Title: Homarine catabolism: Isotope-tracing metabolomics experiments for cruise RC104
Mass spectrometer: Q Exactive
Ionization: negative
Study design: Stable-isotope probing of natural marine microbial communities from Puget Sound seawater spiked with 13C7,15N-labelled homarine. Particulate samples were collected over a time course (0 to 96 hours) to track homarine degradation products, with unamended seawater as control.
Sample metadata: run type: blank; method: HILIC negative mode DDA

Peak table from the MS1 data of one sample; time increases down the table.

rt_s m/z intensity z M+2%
4 61.1149 7.0e4 - -
6 85.9982 7.0e4 - -
6 61.0166 6.5e4 - -
6 207.9443 2.8e4 - -
8 108.0190 5.1e4 - -
8 186.0775 5.0e4 - -
8 188.8966 1.6e4 - -
10 61.0059 1.3e4 - -
11 132.8666 1.5e4 - -
12 123.0663 1.3e4 - -
14 313.9089 1.5e4 - -
18 61.0171 6.0e4 - -
18 212.2382 1.8e4 - -
18 107.0367 1.8e4 - -
18 210.0773 1.1e4 - -
19 178.9019 1.1e4 - -
21 337.3301 1.4e4 - -
21 157.0104 1.3e4 - -
23 95.9843 1.5e4 - -
23 216.0762 1.1e4 - -
25 160.9483 2.5e4 - -
25 160.0506 1.4e4 - -
27 145.9695 1.2e4 - -
28 85.9982 3.7e4 - -
28 61.0256 1.7e4 - -
29 141.0002 7.1e4 - -
29 273.9165 2.3e4 - -
31 212.1228 1.9e4 - -
31 265.1571 1.2e4 - -
32 61.1150 6.4e4 - -
32 61.0169 5.4e4 - -
32 85.9982 3.3e4 - -
32 61.0362 1.7e4 - -
32 160.9532 1.2e4 - -
32 125.8981 1.2e4 - -
33 61.0164 6.8e4 - -
33 189.0773 1.3e4 - -
33 253.1440 1.1e4 - -
33 143.0702 1.1e4 - -
34 150.0661 4.3e4 - -
34 61.0061 1.2e4 - -
34 115.0499 1.0e4 - -
36 127.0500 1.3e4 - -
36 211.7861 1.2e4 - -
36 115.0055 1.1e4 - -
37 207.1380 1.1e4 - -
39 244.9052 3.9e4 - -
39 61.0360 3.2e4 - -
39 474.2850 1.4e4 - -
39 118.9256 1.3e4 - -
39 140.0453 1.2e4 - -
39 117.0908 1.1e4 - -
40 141.0002 7.6e4 - -
40 157.0102 1.4e4 - -
40 268.9239 1.1e4 - -
41 212.0258 1.7e4 3 -
41 379.8805 1.5e4 - -
43 211.2787 3.9e4 - -
43 95.9843 1.3e4 - -
43 236.1048 1.1e4 - -
43 135.0664 1.0e4 - -
44 132.0191 1.6e4 - -
45 312.0107 1.5e4 - -
46 61.0167 6.0e4 - -
48 212.1310 3.7e4 - -
49 61.0048 1.2e4 - -
50 212.0161 3.5e4 - -
50 175.0615 2.3e4 - -
50 156.0556 1.7e4 - -
50 158.9552 1.6e4 - -
50 161.0822 1.4e4 - -
50 173.0459 1.4e4 - -
50 110.0427 1.4e4 - -
50 107.0367 1.2e4 - -
50 198.0777 1.2e4 - -
52 350.8695 2.3e4 - -
52 246.9292 2.1e4 - -
53 166.9563 7.0e4 - -
53 61.0166 6.0e4 - -
53 400.8671 3.1e4 - -
53 85.9982 3.0e4 - -
54 212.1231 1.5e4 - -
54 250.0362 1.4e4 - -
56 211.9113 3.3e4 - -
57 125.8989 1.4e4 - -
58 204.9123 5.7e4 - -
58 265.1571 1.3e4 - -
59 95.9842 1.3e4 - -
59 132.8666 1.1e4 - -
61 145.9824 1.1e4 - -
62 178.9020 1.2e4 - -
63 61.0174 7.7e4 - -
63 212.8740 5.5e4 - -
63 211.2791 5.3e4 - -
63 133.0507 5.1e4 - -
63 334.8957 4.2e4 - -
63 146.0712 2.3e4 - -
63 162.0774 1.5e4 - -
63 119.0602 1.5e4 - -
63 165.0770 1.3e4 - -
64 61.0361 3.9e4 - -
64 113.0343 1.7e4 - -
64 84.0189 1.2e4 - -
66 212.0252 2.0e4 - -
66 94.0032 1.2e4 - -
67 125.8985 1.2e4 - -
68 141.0002 7.9e4 - -
68 268.9240 1.5e4 - -
69 61.0167 6.9e4 - -
69 163.0615 4.5e4 - -
69 76.9867 3.4e4 - -
69 114.0183 3.1e4 - -
69 178.9330 1.5e4 - -
71 144.9743 7.2e4 - -
71 61.9980 3.5e4 - -
71 416.8413 1.6e4 - -
71 61.0089 1.1e4 - -
72 310.8772 3.0e4 - -
72 94.0285 1.4e4 - -
72 160.0505 1.2e4 - -
72 146.0348 1.1e4 - -
74 211.2788 5.2e4 - -
74 212.0174 3.5e4 - -
74 160.0141 1.4e4 - -
76 311.1683 5.0e4 - -
76 148.1119 4.1e4 - -
76 212.1315 3.6e4 - -
76 297.1526 3.0e4 - -
76 116.0241 1.6e4 - -
76 135.0551 1.4e4 - -
76 95.0601 1.1e4 - -
77 212.0184 3.0e4 - -
77 96.9869 1.5e4 - -
79 85.9982 2.8e4 - -
80 315.0633 4.9e4 - -
82 294.9031 7.2e4 - -
82 121.0506 3.6e4 - -
82 365.0597 2.8e4 - -
82 101.0343 1.2e4 - -
83 287.0320 6.7e4 - -
83 387.1690 5.2e4 - -
83 209.0848 1.6e4 - -
83 98.0346 1.5e4 - -
83 385.1533 1.2e4 - -
83 277.1441 1.0e4 - -
84 251.0508 2.1e4 - -
84 445.2105 1.1e4 - -
86 61.0003 7.8e4 - -
86 61.0364 1.9e4 - -
87 159.0666 2.6e4 - -
87 171.0088 2.2e4 - -
87 182.9304 1.9e4 - -
88 305.0814 1.3e4 - -
88 178.9019 1.2e4 - -
90 141.0002 6.1e4 - -
90 329.1271 5.0e4 - -
90 319.1030 3.7e4 - -
90 203.0130 2.7e4 - -
90 139.0164 2.2e4 - -
90 119.0101 2.0e4 - -
90 207.0657 1.8e4 - -
90 61.0031 1.7e4 - -
90 221.0445 1.2e4 - -
90 160.9532 1.1e4 - -
93 211.0663 1.2e4 - -
93 474.2850 1.1e4 - -
94 61.0360 3.5e4 - -
94 292.1915 2.7e4 - -
94 249.0317 2.1e4 - -
95 173.0045 5.0e4 - -
95 225.1123 3.2e4 - -
95 129.0145 2.3e4 - -
95 211.7861 1.6e4 - -
95 199.0426 1.2e4 - -
96 167.0371 1.3e4 - -
98 165.0398 7.6e4 - -
98 130.0398 6.3e4 - -
98 199.0968 4.2e4 - -
98 212.2362 3.6e4 - -
98 212.0172 3.4e4 - -
98 121.0282 2.7e4 - -
98 427.0908 1.4e4 - -
98 158.9553 1.3e4 - -
98 96.9105 1.1e4 - -
99 271.0855 2.9e4 - -
99 245.0663 1.1e4 - -
100 185.0046 2.0e4 - -
100 193.0498 1.4e4 - -
100 195.0687 1.4e4 - -
102 110.0346 7.6e4 - -
102 66.0084 7.6e4 - -
102 95.0237 7.5e4 - -
102 147.0664 7.2e4 - -
102 171.0666 7.2e4 - -
102 159.0666 6.6e4 - -
102 173.0221 6.3e4 - -
102 157.0509 6.3e4 - -
102 118.0398 6.1e4 - -
102 150.0661 5.9e4 - -
102 108.0190 5.7e4 - -
